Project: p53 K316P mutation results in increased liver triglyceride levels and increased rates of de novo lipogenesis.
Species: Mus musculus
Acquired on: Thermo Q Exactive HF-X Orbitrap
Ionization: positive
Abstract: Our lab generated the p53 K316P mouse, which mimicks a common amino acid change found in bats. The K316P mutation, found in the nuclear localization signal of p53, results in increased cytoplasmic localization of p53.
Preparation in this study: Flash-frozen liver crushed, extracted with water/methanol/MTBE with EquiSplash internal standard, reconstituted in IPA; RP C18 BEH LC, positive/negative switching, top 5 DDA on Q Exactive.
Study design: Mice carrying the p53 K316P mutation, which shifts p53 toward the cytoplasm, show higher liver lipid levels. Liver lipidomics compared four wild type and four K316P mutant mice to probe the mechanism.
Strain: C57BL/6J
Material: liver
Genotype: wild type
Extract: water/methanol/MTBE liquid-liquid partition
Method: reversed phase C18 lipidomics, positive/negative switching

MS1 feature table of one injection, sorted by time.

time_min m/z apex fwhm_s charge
12.62 644.6348 4.7e6 10 1
12.62 449.3626 3.9e6 7 -
12.62 753.6008 3.9e6 10 1
12.62 774.6629 3.6e6 15 1
12.62 862.6933 3.1e6 22 -
12.62 425.3631 2.3e6 7 -
12.62 744.5539 1.8e6 34 -
12.62 746.6650 1.5e6 7 -
12.62 675.5544 1.4e6 16 1
12.62 701.5709 1.4e6 10 -
12.62 519.4418 7.8e5 11 -
12.64 668.6557 1.2e7 10 1
12.64 855.7451 4.2e6 15 1
12.64 921.7518 3.4e6 18 -
12.64 881.7603 3.0e6 27 1
12.64 676.6600 2.4e6 12 1
12.64 536.5768 1.9e6 6 -
12.64 706.6706 1.9e6 10 1
12.64 613.4827 1.8e6 11 -
12.64 743.5601 1.6e6 8 -
12.64 912.7107 1.5e6 23 -
12.64 916.7950 1.2e6 19 -
12.64 589.4831 1.2e6 22 -
12.64 493.4259 1.1e6 15 -
12.64 423.3473 8.6e5 6 -
12.66 895.7368 8.1e6 10 1
12.66 813.6870 5.9e6 14 -
12.66 917.7238 3.8e6 25 1
12.66 886.7516 3.2e6 16 1
12.66 891.7071 3.2e6 7 1
12.66 709.5753 2.5e6 10 1
12.66 1183.0705 1.8e6 8 1
12.66 790.5351 1.6e6 35 -
12.66 911.7098 1.4e6 8 -
12.66 945.7510 1.3e6 20 -
12.66 704.6203 1.2e6 10 -
12.66 1281.2220 1.2e6 8 1
12.66 907.6806 1.2e6 22 -
12.66 891.7834 1.1e6 10 -
12.66 933.6929 9.7e5 18 -
12.66 849.7740 9.1e5 18 -
12.69 1294.2349 2.5e7 5 1
12.69 674.5846 1.4e7 7 1
12.69 588.6087 6.3e6 5 1
12.69 1014.7560 5.3e6 5 1
12.69 642.6381 4.9e6 8 1
12.69 250.2532 4.3e6 5 -
12.69 723.7350 3.8e6 5 -
12.69 737.7502 3.1e6 5 -
12.69 856.7096 2.8e6 5 -
12.69 792.6208 2.2e6 23 -
12.69 547.5077 1.7e6 8 -
12.69 766.5367 1.7e6 45 -
12.69 515.4102 1.6e6 15 -
12.69 681.5805 1.5e6 14 -
12.69 745.6322 1.2e6 22 -
12.69 626.5231 1.2e6 11 -
12.69 939.7837 1.2e6 19 -
12.69 332.3316 1.0e6 22 -
12.69 565.5210 8.7e5 15 -
12.69 633.5077 7.3e5 18 -
12.71 607.5672 2.3e7 8 1
12.71 591.5721 2.1e7 7 1
12.71 760.6463 2.0e7 7 1
12.71 620.7075 1.6e7 5 1
12.71 647.5602 1.2e7 10 1
12.71 765.6025 1.2e7 7 1
12.71 609.5820 6.8e6 7 1
12.71 367.3213 5.2e6 7 -
12.71 634.6501 4.9e6 7 1
12.71 685.5752 4.2e6 7 1
12.71 781.5769 2.8e6 5 -
12.71 649.6334 2.3e6 10 -
12.71 698.6678 2.2e6 7 1
12.71 425.3995 2.1e6 5 -
12.71 812.5475 2.0e6 25 -
12.71 688.6236 1.9e6 8 -
12.71 824.6775 1.4e6 7 -
12.71 743.6192 1.3e6 7 -
12.71 913.7112 9.2e5 14 -
12.73 631.5646 2.5e7 7 1
12.73 914.7246 1.9e7 18 1
12.73 872.7119 1.8e7 8 1
12.73 605.5495 1.6e7 7 1
12.73 339.2899 1.1e7 8 1
12.73 565.5565 8.6e6 7 1
12.73 964.7411 7.6e6 14 1
12.73 808.7040 7.5e6 5 1
12.73 683.5972 7.0e6 7 -
12.73 341.3055 6.8e6 11 1
12.73 643.6044 6.2e6 7 -
12.73 919.6801 6.1e6 10 1
12.73 633.5831 5.9e6 11 1
12.73 673.5759 5.8e6 8 -
12.73 798.6638 4.1e6 7 1
12.73 646.6506 2.8e6 7 -
12.73 969.6955 2.4e6 11 1
12.73 935.6544 2.3e6 14 1
12.73 803.6164 2.2e6 8 -
12.73 491.4472 2.2e6 8 -
12.73 642.6046 1.9e6 8 -
12.73 907.7740 1.2e6 26 -
12.73 920.7402 1.2e6 19 -
12.73 1354.3554 1.1e6 7 -
12.73 663.5346 9.6e5 7 -
12.73 630.5548 6.8e5 8 -
12.76 711.5910 1.1e7 8 1
12.76 489.4310 5.3e6 8 1
12.76 451.4152 4.2e6 8 1
12.76 467.4105 3.9e6 8 1
12.76 936.7671 3.9e6 15 1
12.76 647.6329 3.6e6 5 -
12.76 706.6356 3.5e6 8 1
12.76 369.3370 2.9e6 7 -
12.76 668.6203 2.3e6 7 -
12.76 662.6187 1.6e6 7 -
12.76 962.7828 1.6e6 20 1
12.76 308.2950 1.6e6 11 -
12.76 705.5438 1.5e6 8 -
12.76 1032.8024 1.3e6 5 -
12.76 826.7119 1.3e6 10 -
12.76 521.4571 1.1e6 22 -
12.76 985.6716 1.0e6 8 -
12.76 751.5629 6.8e5 7 -
12.78 689.5706 6.2e6 14 1
12.78 608.6347 5.2e6 5 -
12.78 905.7584 1.5e6 23 -
12.78 550.4921 1.1e6 22 -
12.80 657.5805 1.5e7 5 -
12.80 617.5874 1.2e7 5 -
12.80 337.2739 8.1e6 8 1
12.80 635.5982 4.8e6 5 -
12.80 1054.2987 4.7e6 7 1
12.80 893.6645 2.6e6 11 -
12.82 741.6012 2.0e7 7 1
12.82 888.7088 7.1e6 11 1
12.82 767.6157 6.9e6 8 1
12.82 757.5753 4.9e6 7 -
12.82 898.7259 4.8e6 4 1
12.82 1128.8551 4.6e6 7 1
12.82 715.5887 4.4e6 10 1
12.82 1011.6838 2.4e6 8 1
12.82 694.6349 2.4e6 7 -
12.82 1465.9793 1.8e6 11 1
12.85 895.6793 1.8e7 14 1
12.85 762.6614 1.4e7 10 1
12.85 1040.7707 1.3e7 7 1
12.85 638.6444 1.2e7 7 1
12.85 710.6294 1.1e7 16 1
12.85 463.3783 1.1e7 5 1
12.85 439.3787 7.8e6 14 1
12.85 911.6540 6.0e6 14 1
12.85 874.6999 4.4e6 11 -
12.85 437.3627 3.1e6 10 -
12.85 690.6763 2.9e6 7 -
12.85 792.5552 1.7e6 48 -
12.87 990.7550 3.0e7 8 1
12.87 645.4880 2.5e7 8 1
12.87 777.6180 2.4e7 5 1
12.87 603.4409 2.4e7 5 1
12.87 945.6949 2.2e7 8 1
12.87 535.3784 2.0e7 5 1
12.87 671.5037 1.7e7 7 1
12.87 659.5035 1.6e7 5 1
12.87 577.4251 1.5e7 7 1
12.87 467.3157 1.5e7 5 1
12.87 793.6320 1.5e7 7 1
12.87 699.5943 1.4e7 7 1
12.87 591.4411 1.3e7 5 1
12.87 840.6878 1.2e7 6 1
12.87 509.3630 1.2e7 5 1
12.87 699.5357 1.1e7 5 1
12.87 763.6026 1.1e7 7 1
12.87 739.5660 1.1e7 7 1
12.87 882.7309 9.6e6 5 -
12.87 523.3788 9.3e6 5 1
12.87 599.5549 9.3e6 5 1
12.87 545.5081 9.1e6 5 1
12.87 399.2531 9.0e6 5 1
12.87 727.5652 8.9e6 5 1
12.87 883.7359 8.7e6 5 -
12.87 839.6607 8.0e6 5 -
12.87 961.6687 7.9e6 8 1
12.87 441.2999 7.9e6 5 -
12.87 237.1121 7.8e6 5 -
12.87 896.7466 7.7e6 5 -
12.87 455.3156 7.0e6 5 -
12.87 897.7518 7.0e6 11 -
12.87 685.5187 6.6e6 5 -
12.87 411.3471 6.6e6 16 1
12.87 854.7042 5.9e6 7 1
12.87 617.4568 5.8e6 7 -
12.87 995.7108 5.5e6 10 1
12.87 331.1903 5.3e6 5 -
12.87 263.1278 5.1e6 5 -
12.87 477.4460 5.0e6 7 -
12.87 720.6861 5.0e6 7 1
12.87 643.4717 4.8e6 7 -
12.87 507.3473 4.8e6 5 -
12.87 631.4722 4.8e6 7 -
12.87 589.4253 4.5e6 5 -
12.87 658.6501 4.4e6 7 1
12.87 682.6704 4.3e6 7 1
12.87 373.2374 4.2e6 5 -
12.87 575.4101 4.1e6 5 -
12.87 533.4568 4.0e6 8 -
12.87 251.1278 3.9e6 5 -
12.87 657.4881 3.8e6 5 -
12.87 491.4098 3.7e6 8 -
12.87 549.3941 3.6e6 4 -
12.87 563.4099 3.5e6 5 -
12.87 219.1016 3.4e6 5 -
12.87 725.5500 3.4e6 5 -
12.87 521.3631 3.3e6 5 -
12.87 395.3675 3.3e6 6 -
12.87 463.4301 3.2e6 5 -
12.87 721.5773 3.2e6 5 -
12.87 1445.9473 3.1e6 23 -
12.87 409.3827 3.0e6 7 -
12.87 869.7203 2.8e6 7 -
12.87 427.2843 2.6e6 6 -
12.87 495.3469 2.5e6 5 -
12.87 944.7457 2.5e6 10 -
12.87 611.5570 2.5e6 5 -
12.87 413.2689 2.2e6 5 -
12.87 781.6133 2.0e6 6 -
12.87 965.8029 1.6e6 7 -
12.89 1445.2697 4.7e6 5 -
12.89 830.6640 3.5e6 6 1
12.89 689.6432 3.1e6 7 -
12.89 867.7118 2.0e6 11 -
12.89 1186.8474 1.7e6 42 -
12.89 906.8489 1.7e6 6 -
12.89 770.5616 1.3e6 30 -
12.92 602.6237 2.8e7 7 1
12.92 1300.2832 2.5e7 4 1
12.92 282.2791 2.2e7 7 1
12.92 1467.2495 1.7e7 5 1
12.92 751.7650 1.0e7 5 1
12.92 368.3888 9.9e6 7 -
12.92 1154.8711 3.2e6 7 -
12.92 750.5588 1.7e6 39 -
12.92 619.3111 1.3e6 31 -
12.92 663.3375 1.3e6 25 -
12.92 489.3944 1.3e6 11 -
12.92 960.7650 9.5e5 12 -
12.94 688.6003 2.2e7 7 1
12.94 737.7490 1.3e7 7 1
12.94 893.7233 1.0e7 10 1
12.94 656.6534 7.5e6 10 1
12.94 252.2686 5.6e6 5 -
12.94 871.7351 2.9e6 11 -
12.94 694.6774 2.4e6 5 -
12.94 1340.2123 2.3e6 5 -
12.94 836.5447 1.7e6 38 -
12.94 1104.8015 1.3e6 23 -
12.96 814.6934 1.8e7 22 -
12.96 684.6142 1.3e7 19 1
12.96 888.7653 9.3e6 10 1
12.96 869.6638 8.2e6 19 1
12.96 914.7809 7.4e6 11 1
12.96 579.5347 6.8e6 11 1
12.96 819.6502 6.5e6 11 1
12.96 712.6817 5.5e6 7 1
12.96 615.4984 4.5e6 10 1
12.96 920.7447 4.4e6 8 -
12.96 843.6489 3.6e6 26 1
12.96 774.6623 3.1e6 12 -
12.96 662.6443 3.1e6 7 -
12.96 517.4257 2.9e6 12 -
12.96 1395.9337 2.5e6 10 1
12.96 539.4109 2.3e6 5 -
12.96 409.3313 2.2e6 11 -
12.96 1087.7990 1.7e6 29 -
12.96 468.4133 1.5e6 5 -
12.96 388.3942 1.5e6 39 -
12.96 898.7542 1.5e6 8 -
12.96 565.5667 1.3e6 27 -
12.96 618.5179 1.3e6 15 -
12.96 836.6203 1.1e6 9 -
12.98 864.7081 2.4e7 26 1
12.98 874.7862 4.7e6 60 -
12.98 885.6373 2.5e6 14 -
12.98 613.5719 2.0e6 8 -
12.98 310.3104 1.8e6 43 -
12.98 725.6059 1.7e6 7 -
12.98 923.7661 1.5e6 11 -
12.98 652.5385 1.2e6 15 -
12.98 384.3189 1.1e6 5 -
13.01 1421.9498 2.0e7 8 1
13.01 987.6849 1.9e7 7 1
13.01 937.6690 1.6e7 12 1
13.01 1042.7863 9.0e6 5 1
13.01 619.4727 7.3e6 14 1
13.01 1438.9762 7.2e6 8 1
13.01 338.3417 3.8e6 71 -
13.03 1016.7707 3.0e7 5 1
13.03 1469.9459 3.0e7 8 1
13.03 1491.9197 7.5e6 8 1
13.03 839.6977 5.6e6 15 -
13.03 669.4883 4.7e6 7 -
13.03 1021.7264 4.0e6 5 1
13.03 970.7700 4.0e6 5 -
13.03 1443.9315 4.0e6 8 1
13.03 1488.9941 3.7e6 12 1
13.03 1513.9116 2.8e6 7 -
13.03 340.3940 2.2e6 95 -
13.03 698.6282 2.0e6 11 -
13.03 1050.8506 1.9e6 11 -
13.03 1485.9187 1.8e6 7 -
13.03 764.5725 1.6e6 16 -
13.03 1036.8325 1.2e6 9 -
13.05 646.6498 3.0e7 12 1
13.05 750.6611 1.9e7 7 1
13.05 755.6166 6.7e6 5 1
13.05 808.6827 5.6e6 7 1
13.05 776.6767 5.4e6 14 1
13.05 686.6439 5.2e6 9 1
13.05 832.7152 5.0e6 8 -
13.05 664.6602 4.5e6 11 -
13.05 581.4568 4.5e6 9 1
13.05 724.6454 4.1e6 8 1
13.05 628.6390 3.3e6 9 -
13.05 781.6316 2.2e6 9 -
13.05 453.3944 1.6e6 9 -
13.05 903.8202 1.4e6 46 -
13.05 883.7772 1.3e6 11 -
13.07 1519.9618 1.9e7 7 1
13.07 1128.3170 1.0e7 7 1
13.07 635.6536 8.9e6 5 -
13.07 887.6525 7.7e6 12 -
13.07 704.6923 5.8e6 7 1
13.07 828.7088 5.3e6 15 1
13.07 477.3943 4.9e6 8 -
13.07 910.7460 3.4e6 7 -
13.07 1000.8335 2.8e6 15 1
13.07 551.6323 1.9e6 83 -
13.07 958.7883 1.8e6 9 -
13.07 857.7525 1.2e6 7 -
13.07 332.3313 1.2e6 12 -
13.07 809.5890 9.9e5 9 -
13.10 882.7339 2.6e7 5 1
13.10 899.7086 2.5e7 16 1
13.10 569.4565 1.5e7 16 1
13.10 849.6969 1.5e7 19 1
13.10 572.4755 1.3e7 9 -
13.10 696.6866 8.2e6 7 1
13.10 1541.9410 4.3e6 7 1
13.10 994.3314 2.2e6 7 -
13.10 678.6757 2.2e6 11 -
13.10 544.4445 1.6e6 22 -
13.10 908.7721 1.5e6 13 -
13.12 1086.7954 2.3e6 33 -
13.14 871.6789 2.8e7 12 1
13.14 1012.8348 8.7e6 9 1
13.14 1026.8492 8.7e6 8 1
13.14 213.1638 7.5e6 7 -
13.14 1435.9656 7.5e6 7 1
13.14 984.8027 4.5e6 9 1
13.14 888.6560 4.5e6 12 1
13.14 1062.8477 4.0e6 7 1
13.14 201.1637 3.8e6 7 -
13.14 938.7789 3.5e6 11 1
13.14 980.7695 3.2e6 15 -
13.14 515.4099 2.1e6 9 -
13.14 848.6836 1.5e6 16 -
13.16 1013.7000 2.5e7 7 1
13.16 695.5030 1.4e7 7 1
13.16 845.6632 1.0e7 14 1
13.16 1518.0284 9.5e6 12 1
13.16 1076.8640 4.1e6 5 -
13.16 823.6814 4.0e6 12 1
13.16 1034.8158 3.9e6 7 -
13.16 861.6359 2.8e6 15 1
13.16 1815.4990 2.5e6 5 -
13.16 1130.8728 1.9e6 8 -
13.16 665.6639 1.9e6 9 -
13.16 635.5963 1.8e6 9 -
13.16 737.6062 1.3e6 7 -
13.16 355.2843 1.3e6 12 -
13.19 648.7379 2.6e7 5 1
13.19 1500.9952 2.6e7 12 1
13.19 913.6682 2.2e7 9 1
13.19 619.6022 2.0e7 7 1
13.19 874.7257 1.3e7 7 -
13.19 491.4457 9.0e6 8 -
13.19 1156.8872 8.4e6 7 1
13.19 962.8199 8.2e6 9 1
13.19 367.3208 7.3e6 8 -
13.19 659.5945 6.9e6 5 1
13.19 637.6129 6.2e6 7 -
13.19 1522.9763 5.3e6 12 1
13.19 977.8371 5.2e6 9 1
13.19 638.6162 4.5e6 5 -
13.19 676.6613 4.2e6 15 1
13.19 935.7921 2.7e6 12 -
13.19 429.3189 1.8e6 14 -
13.19 732.6503 1.7e6 12 -
13.19 857.7030 1.5e6 7 -
13.19 531.4404 1.5e6 12 -
